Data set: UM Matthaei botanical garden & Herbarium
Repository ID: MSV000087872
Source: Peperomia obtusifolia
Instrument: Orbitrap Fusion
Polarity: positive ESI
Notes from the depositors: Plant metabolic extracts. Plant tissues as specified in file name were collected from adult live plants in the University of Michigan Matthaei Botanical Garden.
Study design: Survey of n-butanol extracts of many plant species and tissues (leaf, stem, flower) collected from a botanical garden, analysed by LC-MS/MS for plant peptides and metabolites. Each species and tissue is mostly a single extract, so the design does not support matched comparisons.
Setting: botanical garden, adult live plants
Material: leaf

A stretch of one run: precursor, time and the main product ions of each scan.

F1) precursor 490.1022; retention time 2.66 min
328.048 18
346.059 100
364.070 22
490.103 12

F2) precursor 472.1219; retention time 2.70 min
85.029 3
88.109 2
154.085 3
157.026 6
197.051 2
208.098 2
290.101 5
310.067 11
337.079 5
337.115 3
338.084 6
346.060 10
347.061 2
400.479 2
468.817 2
472.121 100

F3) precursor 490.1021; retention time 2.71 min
328.049 19
346.060 100
364.070 26
490.100 10

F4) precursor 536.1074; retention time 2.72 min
313.257 4
328.048 17
337.074 6
337.111 5
337.165 4
346.060 100
346.100 7
364.069 23
490.103 35

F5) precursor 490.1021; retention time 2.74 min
328.049 20
346.059 100
364.070 23
388.106 4
490.102 10

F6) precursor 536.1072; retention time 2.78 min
328.050 13
346.060 100
364.069 22
490.100 35

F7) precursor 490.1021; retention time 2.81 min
328.048 20
346.060 100
364.070 27
490.101 10

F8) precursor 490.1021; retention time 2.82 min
328.049 22
346.059 100
364.070 25
490.103 12

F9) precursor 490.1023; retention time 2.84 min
328.049 24
346.060 100
364.070 24
490.101 10

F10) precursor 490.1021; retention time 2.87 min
328.048 21
346.059 100
364.070 22
490.100 9

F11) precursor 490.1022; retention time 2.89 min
328.049 20
346.060 100
364.070 23
490.105 12

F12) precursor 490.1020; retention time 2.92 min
328.049 20
346.060 100
364.070 21
490.100 8

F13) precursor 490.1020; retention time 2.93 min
328.048 18
346.059 100
364.070 25

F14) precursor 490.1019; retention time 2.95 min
328.048 18
346.060 100
364.070 21

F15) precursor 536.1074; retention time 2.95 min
328.050 17
337.016 7
337.059 5
346.060 100
364.070 25
490.102 28

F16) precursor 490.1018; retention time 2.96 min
328.048 21
346.059 100
364.070 24

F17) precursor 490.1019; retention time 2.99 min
328.048 20
346.060 100
364.070 22

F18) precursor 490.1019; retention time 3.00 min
328.048 19
346.060 100
364.070 26

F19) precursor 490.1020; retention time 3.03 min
328.048 18
346.060 100
364.070 26
490.101 12

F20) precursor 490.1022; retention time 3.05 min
328.048 17
346.060 100
364.070 21
490.104 11

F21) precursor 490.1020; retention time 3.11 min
328.048 21
346.059 100
364.070 24
490.102 12

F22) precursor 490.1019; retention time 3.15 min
328.047 20
346.059 100
364.070 22

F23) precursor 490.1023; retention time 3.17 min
328.047 18
328.083 10
346.059 100
364.070 21

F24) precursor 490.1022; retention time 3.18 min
328.049 21
328.080 5
346.060 100
364.070 22

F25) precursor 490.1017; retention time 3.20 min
328.048 20
346.060 100
364.070 19
490.105 11

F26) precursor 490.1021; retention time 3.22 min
328.049 20
346.060 100
364.070 24
388.108 4
490.101 12

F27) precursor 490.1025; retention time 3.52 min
328.049 22
337.000 5
337.037 5
346.060 100
364.070 25
490.106 8

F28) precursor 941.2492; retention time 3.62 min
69.018 6
328.049 30
337.099 8
346.060 100
364.070 24
437.691 7
490.103 81
665.829 7
688.163 8
745.874 11

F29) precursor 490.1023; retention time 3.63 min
328.048 19
346.060 100
346.100 8
364.069 26
369.070 5
406.382 4

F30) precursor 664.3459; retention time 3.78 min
208.026 5
226.037 4
280.083 84
298.093 18
319.093 6
337.105 5
390.120 9
391.151 80
409.160 14
427.189 9
445.198 100
463.209 66

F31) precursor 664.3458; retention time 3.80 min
262.075 5
280.083 78
298.094 11
319.093 5
337.104 8
390.120 12
391.151 70
409.162 9
445.199 100
463.209 67

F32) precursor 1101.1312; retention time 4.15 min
158.997 14
163.039 31
237.007 26
248.991 17
319.013 24
333.013 15
337.023 22
339.040 21
355.032 17
375.002 22
386.986 18
393.013 96
404.998 60
411.022 66
423.007 100
429.033 23
567.027 16
585.037 13

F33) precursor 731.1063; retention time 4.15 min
163.039 14
185.021 21
197.006 4
215.016 100
377.047 72

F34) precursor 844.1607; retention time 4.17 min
328.051 10
346.060 100
364.071 16
490.102 46
502.068 10

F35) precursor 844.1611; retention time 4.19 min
328.051 16
346.059 100
364.070 16
489.935 4
490.102 45
502.065 8
617.144 4
653.869 4

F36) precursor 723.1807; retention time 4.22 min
163.039 6
326.093 4
369.122 72
387.133 100
410.146 5
525.127 9
543.140 30
549.165 19
650.597 5

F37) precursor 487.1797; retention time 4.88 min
96.895 4
141.146 4
239.126 26
333.079 8
341.102 30
359.131 20
401.177 26
403.122 11
443.188 100

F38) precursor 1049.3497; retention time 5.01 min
85.029 4
175.039 5
207.065 100
249.076 40
281.102 32
299.092 11
341.102 68
365.102 11
407.114 6
487.159 94
723.224 6
741.238 10
887.296 20

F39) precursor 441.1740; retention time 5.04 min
193.119 2
227.051 2
245.063 4
279.154 3
287.037 10
289.053 25
355.171 6
397.183 36
441.169 100

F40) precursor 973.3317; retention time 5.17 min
82.021 2
97.882 2
133.136 1
205.047 4
213.271 1
232.068 2
329.085 2
343.680 2
440.144 3
463.155 2
525.159 5
539.176 10
667.235 23
747.026 3
843.524 2
911.326 12
913.317 3
973.329 100

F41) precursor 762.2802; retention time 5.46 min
149.060 6
177.054 15
181.050 23
181.086 55
195.064 10
207.102 10
209.081 40
223.043 10
233.116 7
235.097 9
249.112 9
263.091 100
353.136 6
413.159 8
431.165 10
496.871 6
591.444 6
707.703 6

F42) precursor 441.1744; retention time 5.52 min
165.090 11
213.917 3
219.176 3
337.158 5
337.194 7
337.235 5
355.169 12
397.183 79
441.169 100

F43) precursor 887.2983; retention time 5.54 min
71.050 5
85.029 5
175.039 8
207.065 100
249.076 34
281.102 19
299.091 12
311.091 7
341.102 80
365.102 10
407.112 5
487.160 68

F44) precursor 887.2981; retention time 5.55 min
85.029 5
175.039 8
207.065 100
249.076 35
281.102 20
299.091 10
311.091 5
341.102 63
365.102 7
407.113 5
487.160 61

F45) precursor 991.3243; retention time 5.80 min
85.029 8
163.039 14
179.070 14
191.070 21
205.050 50
207.065 10
299.092 14
311.092 19
341.101 100
365.102 15
385.126 34
407.112 14
487.159 80
537.015 5
665.185 17
747.130 5
766.604 5
946.020 5

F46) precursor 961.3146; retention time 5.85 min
85.029 8
117.014 7
133.028 14
191.070 24
205.050 74
205.907 6
299.092 12
303.831 7
311.091 13
341.102 100
355.117 48
386.085 6
407.116 12
443.133 8
468.509 8
487.160 86
665.187 9
707.132 8

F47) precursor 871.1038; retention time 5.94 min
163.039 22
200.987 6
218.996 9
237.007 100
237.030 8
251.021 6
255.017 28
279.018 11
341.034 23
355.048 7
359.044 9
381.027 10
383.043 13
401.053 38
411.035 5
417.052 5
441.050 8
459.058 9

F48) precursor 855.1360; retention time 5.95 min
163.039 15
185.021 28
277.032 100
353.127 8
395.137 7
439.063 36

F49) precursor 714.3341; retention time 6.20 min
162.074 5
167.070 43
205.084 5
217.086 42
219.101 8
229.085 5
232.144 5
247.097 21
291.101 7
330.109 6
331.117 11
339.124 6
351.123 17
371.149 13
383.148 100
401.159 40
431.766 5
443.172 9

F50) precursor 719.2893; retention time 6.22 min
60.056 6
62.021 7
74.880 8
337.118 10
337.154 14
382.895 8
557.236 24
719.286 100

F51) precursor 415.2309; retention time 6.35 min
126.064 6
136.048 7
210.026 7
287.111 11
311.727 7
314.884 6
315.083 7
337.182 15
404.079 9
415.230 100

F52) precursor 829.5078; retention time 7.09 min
319.121 8
334.876 8
337.212 14
519.291 30
592.406 8
745.717 10
761.642 9
783.460 11
829.508 100
